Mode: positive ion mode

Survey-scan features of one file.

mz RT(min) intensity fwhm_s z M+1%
112.120 13.07 5.5e0 3 - -
113.015 13.07 2.1e1 5 - -
142.995 13.07 1.3e1 4 - -
109.107 13.07 4.1e0 4 - -
158.963 13.09 3.6e1 11 - -
241.893 13.09 2.6e1 5 - -
145.963 13.09 2.3e1 4 - -
187.975 13.09 5.1e0 8 - -
172.002 13.09 5.1e0 3 - -
144.955 13.09 4.1e0 5 - -
337.279 13.10 3.7e1 8 - -
252.467 13.11 2.0e0 5 - -
113.969 13.12 2.8e1 14 - -
242.900 13.12 5.8e0 6 - -
111.984 13.12 1.0e1 7 - -
108.961 13.13 9.1e0 4 - -
465.383 13.13 5.1e0 3 - -
109.025 13.13 4.1e0 3 - -
101.013 13.14 1.0e1 8 - -
243.889 13.16 2.2e1 3 - -
140.462 13.16 5.9e0 2 - -
391.281 13.16 3.0e0 7 - -
428.364 13.16 3.0e0 3 - -
109.519 13.16 3.0e0 4 - -
248.881 13.16 3.0e0 4 - -
140.963 13.17 9.3e0 6 - -
130.962 13.17 5.1e0 4 - -
110.521 13.17 4.1e0 5 - -
182.968 13.18 3.1e1 4 - -
125.963 13.18 9.1e0 5 - -
180.004 13.18 4.1e0 5 - -
102.029 13.18 4.1e0 4 - -
532.409 13.18 3.0e0 5 - -
115.969 13.19 2.7e1 9 - -
165.991 13.19 2.0e1 11 - -
137.971 13.19 1.1e1 6 - -
102.509 13.19 6.1e0 7 - -
509.435 13.19 3.0e0 3 - -
140.998 13.20 3.6e1 17 - -
155.975 13.20 5.1e0 6 - -
